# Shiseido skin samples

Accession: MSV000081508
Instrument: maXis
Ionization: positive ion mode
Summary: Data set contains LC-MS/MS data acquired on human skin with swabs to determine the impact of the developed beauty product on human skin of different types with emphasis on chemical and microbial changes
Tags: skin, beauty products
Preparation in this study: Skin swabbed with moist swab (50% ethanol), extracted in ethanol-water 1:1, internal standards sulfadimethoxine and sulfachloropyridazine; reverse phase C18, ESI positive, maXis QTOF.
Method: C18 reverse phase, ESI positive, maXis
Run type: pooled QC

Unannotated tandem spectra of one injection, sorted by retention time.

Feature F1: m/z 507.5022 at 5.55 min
498.4897 [100]  171.0117 [42]  468.9215 [41]  165.9245 [41]  245.9362 [40]  480.4840 [36]  316.8801 [36]  414.7990 [35]  390.8632 [34]  419.3465 [33]

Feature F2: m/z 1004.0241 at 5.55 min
943.9838 [100]  542.2418 [36]  231.0643 [28]  374.9917 [26]  703.2191 [26]  846.4067 [26]  136.0354 [23]  815.6626 [23]  673.7484 [22]  598.9771 [21]

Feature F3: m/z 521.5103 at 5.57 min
507.4962 [100]  498.4908 [27]  507.9987 [23]  516.5042 [21]  433.9429 [20]  229.9218 [19]  498.6079 [19]  499.0074 [18]  519.5078 [18]  246.9158 [15]

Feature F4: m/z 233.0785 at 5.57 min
233.0781 [100]  213.9305 [37]  225.0615 [26]  204.9453 [20]  202.9531 [15]

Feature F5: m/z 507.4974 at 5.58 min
507.4954 [100]  498.4989 [58]  480.4778 [32]  395.4839 [29]  331.3757 [28]  490.4868 [27]  488.9369 [23]  292.8931 [21]  433.9282 [21]  387.2505 [20]

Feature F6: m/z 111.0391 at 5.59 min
88.0211 [100]  99.0131 [98]  93.9867 [52]  106.0326 [41]  106.0109 [27]  108.9387 [12]  89.0909 [8]  90.9961 [8]

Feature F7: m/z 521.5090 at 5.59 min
507.4991 [100]  498.4883 [54]  499.0045 [26]  475.1650 [17]  420.8309 [13]  500.9315 [13]  367.8724 [13]  395.4650 [13]  404.4793 [12]  460.4913 [12]

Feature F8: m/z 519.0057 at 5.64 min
507.4987 [100]  498.4905 [47]  519.0039 [17]  433.9413 [16]  508.4940 [15]  498.9952 [15]  513.5126 [14]  256.9656 [13]  187.0224 [12]  448.1806 [12]

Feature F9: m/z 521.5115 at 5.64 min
498.4918 [100]  507.4987 [75]  507.9974 [43]  320.8849 [35]  485.1220 [34]  362.8555 [29]  416.8606 [29]  398.3637 [29]  416.0012 [28]  452.4936 [26]

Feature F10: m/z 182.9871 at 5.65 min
97.9698 [100]  150.9538 [43]  159.9714 [42]  131.9733 [26]  141.9550 [19]

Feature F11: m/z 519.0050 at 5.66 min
507.5001 [100]  498.4929 [56]  516.5197 [18]  358.8606 [16]  426.1157 [14]  481.4591 [14]  395.4868 [13]  507.9981 [13]  498.5650 [12]  248.9375 [12]

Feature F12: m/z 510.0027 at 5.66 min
507.5005 [100]  498.4957 [62]  508.0057 [42]  377.8902 [40]  498.9860 [33]  489.8056 [27]  507.8218 [24]  321.9263 [23]  481.4868 [22]  472.8297 [22]

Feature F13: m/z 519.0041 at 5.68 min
507.4967 [100]  498.4987 [54]  499.0032 [27]  509.4932 [20]  499.0573 [19]  395.4794 [19]  500.4830 [18]  516.5032 [16]  360.8645 [16]  348.9928 [15]

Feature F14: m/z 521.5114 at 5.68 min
507.4982 [100]  498.4934 [74]  516.5043 [37]  508.0049 [30]  508.4898 [26]  276.3343 [24]  266.9281 [24]  504.2875 [22]  451.9523 [21]  519.0045 [20]

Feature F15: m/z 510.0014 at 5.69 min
507.4985 [100]  498.4953 [39]  507.9916 [37]  509.9955 [35]  460.8188 [33]  281.8896 [29]  248.9193 [26]  393.4854 [24]  498.9850 [24]  507.7430 [22]

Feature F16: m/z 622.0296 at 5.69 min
622.0271 [100]  488.8074 [13]  329.9554 [12]  436.3217 [10]  530.1222 [9]  267.9498 [8]  195.0017 [8]  475.9887 [8]  438.3535 [8]  312.1888 [8]

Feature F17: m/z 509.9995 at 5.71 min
507.4945 [100]  498.4969 [62]  451.4892 [33]  508.0016 [21]  498.9976 [21]  510.0009 [18]  382.9560 [15]  289.9620 [15]  234.9997 [15]  390.1696 [14]

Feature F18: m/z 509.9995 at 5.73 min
507.4944 [100]  498.4931 [68]  507.9990 [62]  343.7890 [27]  498.9964 [27]  463.2463 [24]  398.8448 [22]  290.8921 [19]  507.6577 [19]  442.4779 [19]

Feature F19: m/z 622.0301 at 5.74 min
622.0338 [100]  246.9203 [12]  430.3379 [11]  389.8438 [10]  585.5132 [10]  386.8913 [9]  168.0049 [9]  508.3213 [8]  396.0387 [8]  490.8058 [8]

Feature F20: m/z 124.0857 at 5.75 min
124.0887 [100]  124.0352 [17]

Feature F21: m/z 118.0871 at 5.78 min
118.0869 [100]  118.0397 [10]  117.5711 [3]

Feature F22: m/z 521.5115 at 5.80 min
507.4985 [100]  498.5012 [53]  507.9917 [50]  337.8766 [39]  498.9831 [24]  481.4926 [22]  285.9251 [22]  424.4616 [20]  368.8242 [20]  453.9454 [18]

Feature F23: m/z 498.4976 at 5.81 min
454.8113 [100]  313.8877 [89]  352.8693 [83]  441.4105 [73]  473.7958 [65]  323.3643 [62]  431.8194 [61]  428.8445 [60]  358.3638 [56]  459.3904 [56]

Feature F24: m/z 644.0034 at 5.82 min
644.0130 [100]  466.1085 [31]  519.2057 [25]  596.8167 [20]  190.9905 [20]  564.7662 [19]  527.9242 [18]  625.0330 [18]  420.8376 [17]  578.5802 [16]

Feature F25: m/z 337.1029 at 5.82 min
224.8976 [100]  308.8853 [86]  195.1071 [85]  203.9109 [84]  278.9227 [81]  254.8719 [67]  266.1161 [66]  270.8845 [62]  315.1713 [59]  335.2145 [57]

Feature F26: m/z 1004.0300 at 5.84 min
943.9897 [100]  567.3732 [23]  310.8943 [15]  941.2227 [15]  387.2733 [14]  755.6972 [13]  945.0065 [13]  879.7085 [12]  270.8696 [12]  929.1140 [12]

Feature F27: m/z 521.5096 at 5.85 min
507.4986 [100]  451.5006 [53]  508.0413 [26]  507.9964 [24]  498.4892 [22]  340.8926 [20]  438.7877 [20]  392.8138 [19]  499.5062 [19]  342.9260 [19]

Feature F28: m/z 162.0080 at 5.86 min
143.9950 [100]  162.0043 [28]

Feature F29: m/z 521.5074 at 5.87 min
507.4955 [100]  498.4868 [46]  229.9225 [33]  462.7821 [18]  475.9546 [17]  250.9167 [17]  446.8564 [17]  454.9270 [17]  435.8365 [16]  352.3298 [16]

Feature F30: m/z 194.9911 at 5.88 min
194.9940 [100]  182.9759 [43]  136.0715 [5]
